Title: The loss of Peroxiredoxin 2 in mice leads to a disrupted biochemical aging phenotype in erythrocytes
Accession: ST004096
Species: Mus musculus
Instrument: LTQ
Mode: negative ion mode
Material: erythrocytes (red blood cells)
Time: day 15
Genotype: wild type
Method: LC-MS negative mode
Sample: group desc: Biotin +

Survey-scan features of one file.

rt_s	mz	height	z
37	483.0	1.1e3	-
37	937.7	1.1e3	-
37	416.9	1.1e3	-
37	600.6	1.0e3	-
37	510.8	9.7e2	-
37	117.1	1.0e4	-
37	402.3	6.0e3	-
37	114.3	6.0e3	-
37	585.9	5.8e3	-
37	333.9	5.8e3	-
37	424.7	5.6e3	-
37	442.1	5.2e3	-
37	254.4	4.6e3	-
37	404.4	2.5e3	-
37	650.7	2.5e3	-
37	294.2	2.0e3	-
37	529.8	1.9e3	-
37	554.7	1.7e3	-
37	657.9	1.7e3	-
37	699.2	1.6e3	-
37	502.2	1.6e3	-
37	588.7	1.4e3	-
37	674.9	1.3e3	-
37	665.1	1.2e3	-
37	756.2	1.1e3	-
37	691.8	1.0e3	-
37	365.0	9.7e3	-
37	701.5	8.3e3	1
37	562.0	2.6e3	-
37	228.2	2.4e3	-
37	897.2	1.6e3	-
37	554.2	1.6e3	-
37	203.9	1.2e3	-
37	748.3	1.2e3	-
38	662.4	6.3e3	-
38	243.2	4.1e3	-
38	402.8	3.8e3	-
38	760.3	3.4e3	-
38	258.0	3.4e3	-
38	536.7	1.9e3	-
38	648.4	1.7e3	-
38	858.2	1.6e3	-
38	659.0	1.2e3	-
38	629.8	1.1e3	-
38	160.1	1.1e4	-
38	282.1	9.3e3	-
38	257.2	2.9e3	-
38	386.2	2.1e3	-
38	371.9	1.8e3	-
38	315.9	1.6e3	-
38	321.0	1.6e3	-
39	341.8	1.2e4	-
39	293.7	6.0e3	-
39	340.0	5.4e3	-
39	370.0	2.7e3	-
39	349.1	2.6e3	-
39	270.3	2.3e3	-
39	277.1	2.2e3	-
39	445.0	2.0e3	-
39	236.1	1.8e3	-
39	453.8	1.5e3	-
39	484.0	1.5e3	-
39	652.8	1.4e3	-
39	357.9	1.3e4	-
39	291.3	1.1e4	-
39	302.3	9.5e3	-
39	184.1	8.8e3	-
39	382.9	8.1e3	-
39	250.2	5.3e3	-
39	170.1	4.5e3	-
39	192.2	2.3e3	-
39	414.9	1.4e3	-
39	234.0	1.4e3	-
39	199.9	1.3e4	-
39	330.0	1.0e4	-
39	148.1	6.1e3	-
39	323.1	4.0e3	-
39	838.1	3.0e3	-
39	295.8	2.3e3	-
40	406.9	4.3e3	-
40	227.0	1.1e4	-
41	418.7	1.3e4	-
41	496.6	1.2e4	-
41	401.9	1.2e4	-
41	882.1	1.2e4	-
41	294.6	1.1e4	-
41	586.4	1.1e4	-
41	479.4	1.0e4	-
41	342.7	9.5e3	-
41	103.1	6.2e3	-
41	543.4	1.3e4	-
41	545.8	1.3e4	-
41	384.7	1.3e4	-
41	695.8	1.2e4	-
41	320.7	1.2e4	-
41	689.6	1.1e4	-
41	317.6	1.1e4	-
41	732.0	1.1e4	1
41	487.8	1.1e4	-
41	619.6	1.0e4	-
41	288.9	1.0e4	-
41	431.7	9.9e3	-
41	530.8	9.7e3	-
41	386.8	9.2e3	-
41	874.9	9.2e3	-
41	378.6	9.0e3	-
41	920.5	8.8e3	-
41	897.5	8.2e3	-
41	131.1	8.0e3	-
41	402.6	7.9e3	-
41	166.2	6.9e3	-
42	890.3	1.3e4	-
42	750.2	1.3e4	-
42	799.4	1.3e4	-
42	627.5	1.2e4	-
42	775.7	1.2e4	-
42	614.3	1.1e4	-
42	530.4	1.1e4	-
42	439.6	1.1e4	-
42	851.8	1.1e4	-
42	664.4	1.1e4	-
42	417.9	1.1e4	-
42	712.6	1.0e4	-
42	765.2	1.0e4	-
42	421.6	1.0e4	-
42	298.8	1.0e4	-
42	811.6	9.8e3	-
42	701.9	9.7e3	-
42	352.6	9.7e3	-
42	796.4	9.0e3	-
42	460.7	8.7e3	-
42	360.0	8.3e3	-
42	384.0	8.3e3	-
42	724.4	7.8e3	-
42	949.2	5.1e3	-
42	546.8	1.3e4	-
42	778.0	1.3e4	-
42	536.6	1.3e4	-
42	437.7	1.3e4	-
42	681.8	1.2e4	-
42	147.1	1.2e4	-
42	810.8	1.2e4	-
42	585.7	1.2e4	-
42	850.6	1.2e4	-
42	487.1	1.1e4	-
42	513.7	1.1e4	-
42	833.7	1.1e4	-
42	758.4	1.1e4	-
42	800.7	1.1e4	-
42	637.5	1.1e4	-
42	551.9	1.1e4	-
42	855.0	1.1e4	-
42	777.0	9.8e3	-
42	774.3	9.2e3	-
42	387.8	9.0e3	-
42	499.6	8.5e3	-
42	894.5	8.5e3	-
42	813.2	8.3e3	-
42	208.0	7.8e3	-
42	853.8	7.3e3	-
42	349.1	7.2e3	-
42	907.6	7.2e3	-
42	738.6	1.3e4	-
42	930.8	1.3e4	-
42	804.6	1.3e4	-
42	906.9	1.2e4	-
42	658.1	1.2e4	-
42	816.2	1.1e4	-
42	860.1	1.1e4	-
42	790.6	1.1e4	-
42	531.7	1.0e4	-
42	423.7	9.7e3	-
42	247.9	9.4e3	-
42	905.9	9.3e3	-
42	717.0	9.0e3	-
42	725.0	8.9e3	-
42	908.6	8.6e3	-
42	704.7	8.6e3	-
42	104.2	8.5e3	-
42	274.2	8.1e3	-
42	730.0	8.0e3	-
42	168.2	7.9e3	-
42	818.3	7.0e3	-
42	780.3	6.0e3	-
43	826.0	1.3e4	-
43	694.8	1.3e4	-
43	740.5	1.3e4	-
43	108.1	1.3e4	-
43	693.6	1.2e4	-
43	655.6	1.2e4	-
43	840.4	1.2e4	-
43	783.0	1.1e4	-
43	692.7	1.1e4	-
43	761.6	1.1e4	-
43	651.0	1.1e4	-
43	706.3	1.1e4	-
43	691.7	1.0e4	-
43	922.8	9.7e3	-
43	722.3	9.3e3	-
43	117.2	8.9e3	-
